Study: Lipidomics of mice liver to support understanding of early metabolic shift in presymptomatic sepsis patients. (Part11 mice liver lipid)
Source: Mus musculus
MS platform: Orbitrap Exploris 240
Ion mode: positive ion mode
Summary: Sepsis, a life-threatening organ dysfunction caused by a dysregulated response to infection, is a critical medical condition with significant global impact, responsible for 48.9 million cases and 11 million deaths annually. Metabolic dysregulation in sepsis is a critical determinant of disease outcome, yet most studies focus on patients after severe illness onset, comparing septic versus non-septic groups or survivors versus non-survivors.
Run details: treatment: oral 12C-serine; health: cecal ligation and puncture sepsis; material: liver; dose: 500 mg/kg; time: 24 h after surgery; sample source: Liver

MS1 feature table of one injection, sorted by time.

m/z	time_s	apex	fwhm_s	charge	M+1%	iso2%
540.447	121	2.3e5	5	-	-	-
848.515	121	2.2e5	5	-	-	-
618.238	121	2.1e5	5	-	-	-
370.368	121	2.8e5	2	-	-	-
565.353	121	1.9e5	5	-	-	-
518.369	122	1.0e6	3	1	33	-
546.400	122	7.1e5	4	1	43	-
574.432	122	6.8e5	3	-	-	-
523.324	122	4.3e5	3	-	-	-
560.416	122	2.2e5	3	-	-	-
496.421	123	2.3e5	8	-	-	-
415.237	123	2.0e5	3	-	-	-
328.284	123	1.4e5	3	-	-	-
285.221	124	2.9e5	5	-	-	-
508.340	124	3.5e5	4	1	27	-
452.394	126	1.4e5	17	1	29	-
715.609	128	1.3e6	6	1	24	-
744.643	128	2.5e5	7	-	-	-
727.599	128	1.6e5	3	-	-	-
697.135	128	1.4e5	7	-	-	-
567.176	129	3.2e5	6	1	24	-
685.520	129	1.2e6	3	1	31	-
797.476	129	7.4e5	5	1	48	17
683.544	129	5.6e5	3	1	39	-
515.396	129	5.2e5	3	2	40	-
371.240	129	4.4e5	5	1	21	-
706.507	129	4.2e5	5	-	-	-
762.505	129	3.6e5	3	1	54	-
369.240	129	3.4e5	5	1	24	-
496.340	129	3.2e5	5	1	29	-
875.472	129	2.9e5	4	1	47	-
651.536	129	2.9e5	3	1	35	-
815.477	129	2.7e5	3	1	57	-
669.548	129	2.6e5	4	1	51	-
712.515	129	2.5e5	3	-	-	-
551.214	129	1.9e5	6	-	-	-
798.427	129	1.9e5	3	1	40	-
749.504	129	1.7e5	3	-	-	-
1037.772	129	1.6e5	3	-	-	-
813.499	129	1.6e5	3	-	-	-
729.486	129	1.6e5	3	1	60	-
658.408	129	1.5e5	3	1	44	-
313.274	130	1.2e6	4	1	24	-
331.284	130	1.1e6	4	1	19	-
713.511	130	1.1e6	3	1	39	-
483.226	130	1.1e6	5	1	26	-
735.485	130	7.8e5	4	1	45	37
690.472	130	6.8e5	5	1	36	10
499.189	130	5.9e5	5	1	26	-
729.536	130	4.4e5	3	1	46	30
769.471	130	4.0e5	3	1	55	-
399.259	130	3.9e5	5	1	35	-
819.457	130	3.8e5	5	1	32	-
714.473	130	3.2e5	4	1	42	28
712.590	130	3.0e5	5	-	-	-
791.453	130	2.9e5	5	1	55	38
437.218	130	2.8e5	5	1	32	-
704.585	130	2.6e5	4	1	39	-
473.195	130	2.4e5	6	1	24	43
545.195	130	2.1e5	5	1	29	-
331.248	130	2.1e5	5	-	-	-
865.445	130	1.6e5	5	1	38	40
654.332	130	1.5e5	5	1	39	-
515.162	130	1.5e5	4	-	-	-
401.247	130	4.6e5	5	1	24	-
538.387	130	3.0e5	5	1	48	-
236.168	130	2.3e5	7	-	-	-
505.206	130	1.5e5	7	-	-	-
728.622	131	5.8e5	6	1	45	-
713.611	131	5.2e5	6	-	-	-
741.640	132	3.5e5	7	-	-	-
467.199	132	2.0e5	7	-	-	-
228.196	132	2.8e5	4	-	-	-
408.309	132	2.0e5	3	1	24	-
431.384	133	3.8e5	4	1	27	-
355.070	133	3.7e5	5	1	34	21
459.416	133	2.4e5	4	-	-	-
445.400	133	1.5e5	3	-	-	-
617.399	134	3.7e5	5	1	41	-
476.216	134	1.5e5	4	1	30	-
484.417	134	1.7e5	3	1	34	-
540.124	136	1.5e5	7	1	46	39
538.387	138	2.9e5	6	1	28	-
725.278	140	1.8e5	3	1	59	-
424.415	140	3.3e5	4	1	30	-
587.389	142	4.3e5	5	1	43	-
371.240	143	1.7e5	4	1	19	-
517.140	143	1.5e5	5	1	23	-
387.182	143	1.4e5	4	1	25	-
643.414	143	1.0e6	7	1	44	10
582.208	145	2.5e5	5	1	55	33
429.089	145	2.5e5	4	1	39	23
431.384	145	2.3e5	4	1	32	-
459.416	145	2.1e5	4	1	24	-
228.196	145	1.6e5	5	1	18	-
484.436	148	1.9e5	4	1	31	-
601.403	149	2.4e5	5	1	30	-
404.237	149	2.2e5	6	-	-	-
678.470	149	1.9e5	7	1	51	-
390.221	150	6.0e5	5	1	35	8
508.193	150	2.0e5	4	1	42	47
288.922	150	2.0e5	42	-	-	-
808.474	151	7.8e5	5	1	66	27
806.458	151	1.6e5	3	1	81	-
547.402	155	3.7e5	4	1	35	-
469.081	155	2.9e5	3	1	38	18
474.313	155	2.7e5	4	1	28	-
519.371	155	2.0e5	4	1	34	-
429.089	155	1.8e5	5	1	41	24
464.126	155	1.5e5	4	1	41	22
447.099	155	2.8e5	3	1	34	25
340.394	157	1.4e5	5	1	27	-
627.419	158	1.6e6	5	1	40	10
410.399	158	5.4e5	4	1	26	-
328.321	160	2.1e5	4	1	21	-
530.376	163	1.6e5	5	1	35	-
552.403	167	3.5e5	6	1	28	-
455.334	168	1.7e5	5	1	24	-
343.263	168	3.6e5	5	1	28	-
360.290	169	1.7e5	4	1	30	-
232.928	173	2.5e5	54	-	-	-
684.258	174	5.1e5	6	-	-	-
355.070	174	1.6e6	5	-	-	-
356.070	174	7.9e5	3	-	-	-
225.043	174	6.3e5	4	-	-	-
297.083	174	4.6e5	5	-	-	-
420.267	174	3.1e5	4	-	-	-
700.232	174	2.7e5	5	-	-	-
716.438	174	2.6e5	5	-	-	-
255.944	174	2.5e5	5	-	-	-
512.416	174	2.3e5	43	-	-	-
672.205	174	2.3e5	4	-	-	-
633.151	175	1.7e6	4	1	54	41
595.156	175	1.5e6	5	1	43	-
203.086	175	1.1e6	4	-	-	-
224.063	175	1.1e6	5	-	-	-
225.060	175	1.0e6	4	-	-	-
642.210	175	9.4e5	4	1	66	37
389.112	175	8.9e5	4	1	40	41
241.074	175	6.0e5	4	-	-	-
299.062	175	5.2e5	5	-	-	-
419.261	175	4.0e5	5	-	-	-
227.022	175	3.4e5	5	-	-	-
655.206	176	4.8e5	5	-	-	-
686.257	176	3.2e5	5	-	-	-
357.068	176	2.8e5	5	-	-	-
685.258	176	2.5e5	5	-	-	-
565.353	176	2.1e5	6	-	-	-
614.485	176	1.6e5	9	-	-	-
282.905	176	3.9e5	54	-	-	-
350.892	176	2.6e5	42	-	-	-
312.362	179	3.7e5	5	1	20	-
747.593	180	4.3e5	3	1	48	-
214.918	180	4.1e5	55	-	-	-
443.268	180	3.4e5	5	1	24	-
770.668	180	1.5e5	3	1	48	-
763.566	180	1.4e5	3	-	-	-
371.240	181	4.2e5	5	1	20	-
588.418	181	3.8e5	5	1	40	-
515.329	181	3.8e5	4	1	30	-
560.386	182	1.6e5	5	1	36	-
493.140	182	1.4e5	3	-	-	-
319.263	185	6.4e5	4	1	23	-
675.517	187	5.0e5	3	1	46	-
613.443	187	1.9e5	5	1	39	-
350.254	187	1.7e5	18	-	-	-
284.295	187	1.7e5	4	-	-	-
511.257	187	1.2e6	6	1	29	6
653.536	187	4.3e5	3	1	32	-
429.279	187	4.2e5	6	-	-	-
427.290	187	4.1e5	5	1	46	17
769.672	187	4.0e5	5	-	-	-
768.651	187	3.8e5	3	-	-	-
591.462	187	2.8e5	3	1	39	-
595.208	187	2.8e5	7	-	-	-
236.168	187	2.6e5	6	-	-	-
501.227	187	2.6e5	7	-	-	-
931.534	187	2.2e5	5	1	52	-
465.250	187	2.1e5	6	1	25	-
772.674	187	2.1e5	5	-	-	-
370.368	187	1.7e5	4	-	-	-
892.542	187	1.4e5	19	-	-	-
359.316	188	1.4e6	3	1	22	-
769.574	188	1.3e6	4	1	50	13
341.305	188	1.3e6	3	1	21	-
741.582	188	1.2e6	4	1	43	12
791.547	188	8.9e5	4	1	48	33
397.272	188	7.9e5	3	1	28	-
853.538	188	6.7e5	5	1	53	24
557.443	188	5.9e5	3	2	69	-
818.566	188	4.4e5	3	1	43	-
785.599	188	4.1e5	3	1	67	39
768.578	188	3.7e5	3	-	-	-
825.535	188	3.5e5	4	1	46	-
762.569	188	3.3e5	5	-	-	-
875.519	188	2.7e5	5	1	66	-
847.515	188	2.6e5	5	-	-	-
376.342	188	2.6e5	3	-	-	-
737.099	188	2.6e5	3	-	-	-
785.548	188	2.5e5	4	1	39	-
1037.828	188	2.4e5	3	1	65	-
869.562	188	2.3e5	4	1	47	-
304.300	188	2.0e5	59	-	-	-
665.530	188	1.8e5	3	1	27	-
725.610	188	1.8e5	3	-	-	-
502.411	188	1.8e5	4	-	-	-
760.463	188	1.7e5	29	1	39	-
1127.883	188	1.7e5	3	-	-	-
838.561	188	1.6e5	3	-	-	-
460.258	188	1.4e5	6	-	-	-
805.568	188	1.4e5	3	-	-	-
371.240	189	7.3e5	5	1	21	-
770.535	189	3.8e5	4	1	70	-
718.501	189	3.0e5	5	1	44	-
848.517	189	2.8e5	6	1	63	26
654.332	189	2.3e5	5	1	44	-
780.516	189	2.2e5	5	1	55	-
790.557	189	1.7e5	5	-	-	-
871.541	189	1.6e5	5	1	60	-
453.253	189	1.5e5	5	-	-	-
707.600	189	1.5e5	3	-	-	-
600.468	189	1.5e5	34	-	-	-
503.328	189	1.4e5	4	-	-	-
746.595	189	1.4e6	5	-	-	-
527.220	189	3.9e5	6	1	21	-
331.248	189	2.5e5	5	-	-	-
760.647	189	1.9e5	3	-	-	-
1006.719	189	1.7e5	6	-	-	-
573.226	189	1.6e5	6	-	-	-
533.238	189	1.4e5	7	-	-	-
770.668	190	1.6e6	5	1	52	-
798.699	190	1.5e6	6	1	51	14
784.684	190	5.1e5	5	1	49	18
797.702	190	3.3e5	6	-	-	-
579.244	190	2.7e5	6	-	-	-
495.230	190	1.5e5	7	-	-	-
480.406	191	2.5e5	3	-	-	-
424.342	191	1.9e5	4	-	-	-
336.326	191	1.5e5	5	-	-	-
710.394	191	1.5e5	7	-	-	-
614.143	191	5.8e5	4	1	55	39
550.236	193	3.5e5	4	1	45	28
429.089	193	2.1e5	4	1	38	29
575.105	195	2.8e5	4	1	43	32
391.284	195	1.6e5	5	-	-	-
413.267	195	1.5e5	4	1	27	-
554.176	195	9.2e5	4	1	44	35
582.208	195	5.5e5	3	1	44	33
519.139	195	5.1e5	4	1	55	37
559.131	195	2.5e5	4	1	55	39
503.108	195	1.8e5	5	1	39	41
596.223	195	1.8e5	5	1	49	36
464.374	195	1.6e5	5	1	29	37
447.099	195	1.5e5	4	1	43	-
214.918	196	2.6e5	33	-	-	-
656.226	196	1.8e5	4	-	-	-
524.130	196	1.7e5	4	-	-	-
350.893	197	2.2e5	32	-	-	-
521.117	197	1.6e5	3	1	31	-
371.316	199	1.0e6	3	1	25	-
393.298	199	3.5e5	3	1	25	-
295.263	199	2.2e5	3	-	-	-
263.237	199	2.1e5	3	-	-	-
444.405	199	1.9e5	3	1	24	-
416.374	199	1.8e5	4	1	24	-
259.190	199	1.7e5	3	-	-	-
452.446	203	2.4e5	3	1	33	-
445.276	204	7.1e5	4	-	-	-
446.283	204	6.6e5	4	1	30	-
340.285	204	1.4e5	3	2	43	-
355.070	205	1.6e5	5	1	25	-
371.101	205	1.3e6	4	1	30	19
478.178	205	1.1e6	4	1	44	26
297.082	205	2.6e5	5	1	23	-
656.226	206	2.4e5	4	1	64	-
593.158	206	1.7e5	4	1	51	-
431.068	206	1.5e5	3	1	34	-
538.145	207	4.0e5	4	1	48	33
490.426	208	2.1e5	6	1	34	-
512.467	210	1.4e5	3	1	29	-
546.407	212	6.6e5	3	1	34	-
473.318	212	4.5e5	3	1	35	-
368.425	213	8.8e5	4	1	31	-
518.375	213	1.6e5	5	1	38	-
566.176	214	4.4e5	3	1	51	41
299.062	214	2.1e5	5	1	23	-
355.070	216	1.5e5	5	1	38	-
640.479	216	1.5e5	5	1	43	-
478.178	217	1.7e5	4	1	38	29
362.298	218	1.0e6	4	2	46	-
420.269	218	1.8e5	4	1	30	-
562.402	219	3.1e5	4	1	34	-
489.313	219	1.6e5	4	1	39	-
838.559	220	2.2e5	5	1	51	20
518.376	220	1.1e6	3	1	34	-
481.284	220	6.0e5	3	1	28	-
497.258	220	2.9e5	4	1	32	-
546.407	220	2.0e5	3	1	36	-
560.423	220	1.8e5	3	1	52	-
407.316	220	1.8e5	4	-	-	-
502.344	221	1.5e5	3	-	-	-
228.105	222	1.5e5	45	-	-	-
790.559	223	7.1e5	10	1	52	-
686.187	224	1.7e6	4	-	-	-
687.186	224	1.5e6	4	1	46	-
372.102	224	1.0e6	4	-	-	-
884.543	224	9.5e5	3	1	62	-
227.451	224	4.6e5	4	-	-	-
526.431	224	3.2e5	10	-	-	-
452.395	224	2.9e5	6	-	-	-
669.174	224	1.7e6	4	1	47	23
223.064	224	1.7e6	3	-	-	-
355.070	224	1.1e6	4	-	-	-
388.394	224	1.0e6	77	1	40	-
315.093	224	9.9e5	4	-	-	-
716.229	224	9.8e5	4	1	61	-
729.224	224	9.1e5	5	-	-	-
656.226	224	9.1e5	5	1	62	50
297.082	224	8.1e5	4	-	-	-
203.086	224	8.0e5	5	-	-	-
463.131	224	7.4e5	4	-	-	-
299.061	224	6.5e5	4	-	-	-
429.089	224	5.2e5	4	-	-	-
746.221	224	4.9e5	4	-	-	-
359.028	224	4.6e5	4	-	-	-
740.222	224	4.2e5	6	-	-	-
759.569	224	4.0e5	5	-	-	-
373.099	224	3.7e5	4	-	-	-
225.043	224	3.6e5	5	-	-	-
570.457	224	3.2e5	6	-	-	-
633.150	225	6.4e5	4	-	-	-
519.139	225	2.4e5	6	-	-	-
649.124	225	3.3e5	3	-	-	-
645.434	225	3.2e5	9	-	-	-
628.194	226	1.2e6	5	1	49	35
521.118	227	2.8e5	2	-	-	-
696.542	229	1.8e5	6	1	43	-
640.479	229	1.6e5	6	-	-	-
572.421	229	4.8e5	5	1	41	16
354.409	229	3.8e5	4	1	27	-
499.334	229	3.2e5	6	-	-	-
544.391	229	1.7e5	5	1	37	-
668.510	229	1.4e5	6	1	44	-
814.559	231	1.4e5	5	1	58	-
774.564	233	2.3e5	5	1	44	-
340.394	234	9.3e5	5	1	22	-
360.324	235	2.0e5	4	1	29	-
675.676	235	1.4e5	3	1	49	-
860.544	235	1.5e5	5	1	64	-
688.162	236	4.6e5	5	1	70	53
446.284	237	4.3e5	4	1	34	7
445.276	237	2.7e5	4	-	-	-
371.241	241	2.1e5	6	1	18	-
586.439	241	4.4e5	4	1	41	11
513.349	241	3.5e5	4	1	35	-
836.544	243	7.8e5	5	1	53	23
819.517	243	1.5e5	4	1	44	-
398.399	243	1.4e5	5	1	35	-
606.476	245	3.8e5	5	1	33	-
667.177	246	6.1e5	5	1	64	50
312.326	246	4.4e5	4	1	22	-
297.279	246	3.3e5	4	1	20	-
730.245	247	1.7e5	5	1	64	46
519.139	249	1.3e6	4	1	51	31
624.255	249	4.1e5	4	1	48	39
503.887	250	1.3e6	5	2	67	-
1006.768	250	3.1e5	5	1	63	22
336.260	250	1.5e5	5	3	64	-
730.245	255	1.7e5	5	1	62	51
812.544	256	1.5e5	5	1	44	-
421.240	259	9.9e5	5	-	-	-
578.282	259	1.4e5	5	1	46	-
539.319	259	6.3e5	5	1	39	10
488.395	259	2.6e5	5	1	33	-
516.426	259	1.4e5	5	1	38	-
726.531	260	5.1e5	4	1	43	13
670.468	260	4.1e5	5	1	43	-
698.499	260	2.0e5	4	1	44	-
576.465	261	1.9e5	5	1	48	-
783.110	262	1.7e5	6	1	76	63
804.226	263	1.4e5	6	1	76	69
790.212	263	6.2e5	7	1	77	55
503.887	263	5.6e5	5	2	62	-
1006.770	263	1.4e5	5	1	62	20
778.539	264	3.7e5	5	1	48	-
788.543	265	3.9e5	5	1	42	18
771.516	265	1.5e5	5	1	39	-
371.101	267	6.4e5	5	1	30	19
445.120	267	2.5e5	9	1	44	25
580.228	267	1.8e5	5	1	56	29
422.399	269	5.2e5	4	1	37	-
843.601	269	8.3e5	4	1	62	19
857.615	269	6.2e5	4	1	59	21
620.492	269	3.1e5	5	1	47	-
806.507	269	2.3e5	4	1	63	24
842.579	269	2.1e5	5	-	-	-
828.565	269	1.8e5	5	-	-	-
852.554	271	1.9e5	6	1	59	-
751.619	272	8.8e5	5	1	53	13
376.314	272	8.6e5	5	2	49	-
